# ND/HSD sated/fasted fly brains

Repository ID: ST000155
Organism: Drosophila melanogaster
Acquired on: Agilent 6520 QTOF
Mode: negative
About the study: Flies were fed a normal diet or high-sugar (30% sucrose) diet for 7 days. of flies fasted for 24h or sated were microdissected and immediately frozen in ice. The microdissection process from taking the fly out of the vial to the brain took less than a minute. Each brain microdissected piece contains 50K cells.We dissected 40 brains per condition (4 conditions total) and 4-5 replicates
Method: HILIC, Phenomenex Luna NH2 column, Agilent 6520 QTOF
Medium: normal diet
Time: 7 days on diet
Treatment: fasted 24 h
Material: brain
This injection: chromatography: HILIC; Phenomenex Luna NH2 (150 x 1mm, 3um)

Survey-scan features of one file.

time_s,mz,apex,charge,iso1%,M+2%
1114,519.846,6.5e2,-,-,-
1115,274.883,1.5e3,-,-,-
1115,156.946,1.5e3,-,-,-
1115,311.904,1.2e3,-,-,-
1116,173.103,8.3e2,-,-,-
1117,257.925,1.2e3,-,-,-
1117,196.903,9.6e2,-,-,-
1117,442.866,9.5e2,-,-,-
1117,490.801,7.5e2,-,-,-
1117,354.854,7.5e2,-,-,-
1117,984.004,7.0e2,-,-,-
1118,338.068,1.7e3,-,-,-
1118,255.234,1.2e3,-,-,-
1118,372.867,1.0e3,-,-,-
1118,152.931,7.6e2,-,-,-
1118,260.919,6.4e2,-,-,-
1119,318.887,8.0e2,-,-,-
1119,656.795,6.6e2,-,-,-
1120,294.890,1.6e3,-,-,-
1120,500.837,9.3e2,-,-,-
1120,595.781,6.9e2,-,-,-
1121,274.881,1.4e3,-,-,-
1121,612.787,7.2e2,1,63,-
1122,312.903,1.4e3,-,-,-
1122,430.834,1.3e3,1,39,-
1122,594.775,1.0e3,-,-,-
1122,203.067,1.0e3,-,-,-
1122,439.874,9.6e2,-,-,-
1122,259.921,8.3e2,-,-,-
1122,371.868,7.8e2,-,-,-
1122,458.833,7.4e2,-,-,-
1122,380.904,7.2e2,-,-,-
1122,98.952,7.0e2,-,-,-
1123,518.849,1.8e3,1,44,-
1123,533.810,1.1e3,-,-,-
1123,312.907,1.0e3,-,-,-
1123,517.851,9.6e2,-,-,-
1123,638.778,7.9e2,1,55,51
1123,458.828,7.2e2,-,-,-
1123,455.832,6.5e2,-,-,-
1124,440.873,1.8e3,-,-,-
1124,376.139,1.7e3,-,-,-
1124,366.986,1.7e3,-,-,-
1124,552.819,1.4e3,-,-,-
1124,461.190,7.5e2,-,-,-
1124,577.822,7.4e2,-,-,-
1124,313.054,7.4e2,-,-,-
1125,289.106,7.7e2,-,-,-
1125,315.050,6.9e2,-,-,-
1126,194.938,1.6e3,-,-,-
1126,144.068,1.1e3,-,-,-
1126,319.097,9.0e2,-,-,-
1126,177.040,6.9e2,-,-,-
1128,365.986,7.9e2,-,-,-
1129,305.082,9.9e2,-,-,-
1129,128.035,8.4e2,-,-,-
1129,176.977,6.4e2,-,-,-
1131,58.031,1.0e3,-,-,-
1131,504.075,9.2e2,-,-,-
1131,176.928,6.9e2,-,-,-
1132,132.033,2.0e3,-,-,-
1132,112.040,1.9e3,-,-,-
1132,387.043,1.6e3,-,-,-
1132,59.015,1.4e3,-,-,-
1133,71.014,1.7e3,-,-,-
1133,374.003,9.3e2,-,-,-
1133,70.031,7.1e2,-,-,-
1133,355.990,6.7e2,-,-,-
1134,192.901,8.7e2,-,-,-
1135,369.989,1.2e3,-,-,-
1136,503.962,1.1e3,-,-,-
1136,425.981,8.2e2,-,-,-
1141,71.026,1.4e3,-,-,-
1141,116.976,1.3e3,-,-,-
1141,257.941,8.1e2,-,-,-
1142,74.037,1.7e3,-,-,-
1142,255.247,1.0e3,-,-,-
1142,274.896,9.1e2,-,-,-
1142,136.037,8.5e2,-,-,-
1142,270.897,7.8e2,-,-,-
1142,192.917,7.6e2,-,-,-
1142,475.855,6.8e2,-,-,-
1142,122.049,6.7e2,-,-,-
1142,159.025,6.4e2,-,-,-
1143,396.967,1.2e3,-,-,-
1143,439.889,6.5e2,-,-,-
1144,370.883,1.0e3,-,-,-
1144,352.874,9.8e2,-,-,-
1144,152.057,7.9e2,-,-,-
1144,152.943,6.8e2,-,-,-
1144,137.949,6.4e2,-,-,-
1146,474.940,7.2e2,-,-,-
1147,404.944,1.3e3,-,-,-
1147,267.054,1.2e3,-,-,-
1147,395.880,1.0e3,-,-,-
1147,392.957,8.4e2,-,-,-
1148,397.874,1.3e3,-,-,-
1148,558.949,1.0e3,-,-,-
1148,412.837,9.8e2,-,-,-
1148,199.006,7.7e2,-,-,-
1148,380.916,7.7e2,-,-,-
1148,602.953,7.5e2,-,-,-
1149,576.956,2.0e3,1,24,-
1149,516.990,1.8e3,-,-,-
1149,506.966,1.4e3,-,-,-
1149,524.975,1.2e3,-,-,-
1149,500.967,1.2e3,-,-,-
1149,440.884,1.1e3,-,-,-
1149,594.967,8.3e2,-,-,-
1149,447.001,8.0e2,-,-,-
1149,500.848,7.9e2,-,-,-
1149,292.091,7.2e2,-,-,-
1149,553.085,6.6e2,-,-,-
1150,480.970,1.7e3,-,-,-
1150,351.012,1.3e3,-,-,-
1150,384.979,1.2e3,-,-,-
1150,525.075,1.2e3,-,-,-
1150,503.292,1.0e3,-,-,-
1150,430.983,9.0e2,-,-,-
1150,488.960,8.6e2,-,-,-
1150,654.937,7.4e2,-,-,-
1150,441.876,7.0e2,-,-,-
1150,542.074,6.9e2,-,-,-
1151,414.981,1.9e3,-,-,-
1151,329.032,1.8e3,-,-,-
1151,116.968,1.4e3,-,-,-
1151,188.969,1.4e3,-,-,-
1151,476.845,1.3e3,-,-,-
1151,260.033,1.1e3,-,-,-
1151,492.960,8.9e2,-,-,-
1151,255.241,7.4e2,-,-,-
1152,356.250,1.8e3,-,-,-
1152,112.045,8.8e2,-,-,-
1152,156.034,7.6e2,-,-,-
1152,438.975,6.6e2,-,-,-
1153,234.928,1.7e3,-,-,-
1153,132.941,1.4e3,-,-,-
1153,166.029,1.3e3,-,-,-
1153,257.933,1.2e3,-,-,-
1153,115.007,1.2e3,-,-,-
1153,473.852,9.0e2,-,-,-
1153,353.867,7.0e2,-,-,-
1154,518.855,1.3e3,-,-,-
1154,196.914,8.5e2,-,-,-
1154,112.943,8.3e2,-,-,-
1154,380.908,7.9e2,-,-,-
1154,114.023,7.2e2,-,-,-
1155,426.885,1.7e3,-,-,-
1155,302.540,9.7e2,-,-,-
1155,176.047,9.7e2,-,-,-
1155,214.918,8.7e2,-,-,-
1155,439.875,8.2e2,-,-,-
1155,260.922,7.7e2,-,-,-
1156,274.885,1.5e3,1,27,-
1156,628.058,1.3e3,-,-,-
1156,408.871,1.0e3,-,-,-
1157,352.860,2.1e3,-,-,-
1157,370.874,2.0e3,-,-,-
1157,440.874,1.9e3,-,-,-
1157,210.924,1.8e3,-,-,-
1157,531.319,1.6e3,1,28,-
1157,409.193,1.6e3,-,-,-
1157,334.868,7.2e2,-,-,-
1157,428.879,6.6e2,-,-,-
1158,208.936,2.1e3,-,-,-
1158,272.886,1.3e3,-,-,-
1158,133.015,1.2e3,-,-,-
1158,656.795,6.6e2,-,-,-
1159,233.924,1.8e3,-,-,-
1159,398.864,1.7e3,-,-,-
1159,198.955,1.5e3,-,-,-
1159,518.849,1.4e3,1,43,-
1159,318.889,8.6e2,-,-,-
1159,354.856,7.8e2,-,-,-
1159,176.930,6.5e2,-,-,-
1160,444.906,1.8e3,-,-,-
1160,578.816,1.4e3,-,-,-
1160,340.931,8.5e2,-,-,-
1161,287.952,2.0e3,-,-,-
1161,257.928,1.2e3,-,-,-
1161,445.906,9.6e2,-,-,-
1161,150.936,7.7e2,-,-,-
1161,517.856,7.2e2,-,-,-
1161,418.904,6.8e2,-,-,-
1161,522.880,6.6e2,-,-,-
1162,534.811,1.8e3,-,-,-
1162,412.823,1.4e3,1,42,-
1162,270.939,9.4e2,-,-,-
1163,155.947,2.0e3,-,-,-
1163,116.963,1.9e3,-,-,-
1163,192.906,1.3e3,-,-,-
1163,587.028,1.2e3,-,-,-
1163,412.829,1.1e3,-,-,-
1163,500.841,8.2e2,-,-,-
1163,173.109,6.9e2,-,-,-
1164,234.922,1.7e3,-,-,-
1164,395.869,1.6e3,-,-,-
1164,192.902,1.0e3,-,-,-
1164,196.907,8.8e2,-,-,-
1165,194.937,1.9e3,-,-,-
